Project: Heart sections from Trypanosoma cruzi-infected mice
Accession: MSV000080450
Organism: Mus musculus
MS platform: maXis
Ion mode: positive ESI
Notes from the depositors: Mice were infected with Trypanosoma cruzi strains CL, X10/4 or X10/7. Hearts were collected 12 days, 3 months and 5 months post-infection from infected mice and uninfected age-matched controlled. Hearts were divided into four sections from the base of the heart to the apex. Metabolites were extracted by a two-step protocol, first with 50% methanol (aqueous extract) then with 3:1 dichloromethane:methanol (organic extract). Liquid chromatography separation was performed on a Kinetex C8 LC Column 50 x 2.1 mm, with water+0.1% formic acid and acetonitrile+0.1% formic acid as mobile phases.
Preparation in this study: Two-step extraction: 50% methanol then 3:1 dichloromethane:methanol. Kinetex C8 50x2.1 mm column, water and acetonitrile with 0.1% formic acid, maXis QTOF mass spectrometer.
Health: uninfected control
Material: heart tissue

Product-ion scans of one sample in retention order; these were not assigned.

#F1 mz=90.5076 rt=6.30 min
Tall (>20%): 76.9320 78.9993 83.9988 85.0041.

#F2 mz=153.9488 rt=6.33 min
Tall (>20%): 90.9464 92.9494 94.9449 99.1011 100.9414 104.0839 109.9599 116.0131 116.9759 124.9581 127.9719.

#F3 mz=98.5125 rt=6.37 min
Tall (>20%): 87.0053 90.9472 96.0095 97.0077. Medium (5-20%): 77.9953 84.0021 88.0042 88.9503 89.0031 92.9459.

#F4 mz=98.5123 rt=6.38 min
Tall (>20%): 74.9986 77.9970 78.9976 87.0033 87.9938 89.0068 90.9479 92.9480 96.0068 97.0087. Medium (5-20%): 84.0022 88.0284 88.9519.

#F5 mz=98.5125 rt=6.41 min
Tall (>20%): 83.9952 87.0030 90.9469 95.0109 96.0094. Medium (5-20%): 77.9951 78.9993 87.0508 97.0113.

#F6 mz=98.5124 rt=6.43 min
Tall (>20%): 87.0054 96.0102 97.0093. Medium (5-20%): 77.9989 85.0016 88.0059 90.9464 92.9467.

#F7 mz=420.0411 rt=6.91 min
Tall (>20%): 136.0626. Medium (5-20%): 105.0448 119.0364 148.0613 173.1085 179.0183 198.0655 208.8832 243.0939 244.0099 247.0111 250.0008 257.0990 287.9573 315.0171 332.0267 394.9874. Short (<5%): 369.0250.

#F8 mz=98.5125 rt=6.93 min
Tall (>20%): 87.0049 90.9464. Medium (5-20%): 77.9985 84.0013 86.0019 87.0660 93.0013 96.0108.

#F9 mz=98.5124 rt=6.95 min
Tall (>20%): 87.0047 96.0097. Medium (5-20%): 75.9935 84.0012 84.0397 84.9999 90.9466.

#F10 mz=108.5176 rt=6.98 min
Tall (>20%): 77.9993 86.0068 87.0054 89.9636 96.0094 99.9464. Medium (5-20%): 77.0018 84.0006 86.9907 90.9422 97.0117 100.9496 105.0157 106.9615. Short (<5%): 105.8765.

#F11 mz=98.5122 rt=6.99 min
Tall (>20%): 75.4969 87.0026 96.0106. Medium (5-20%): 84.1213 84.5027 86.5080 90.9481 95.5097 98.5139.
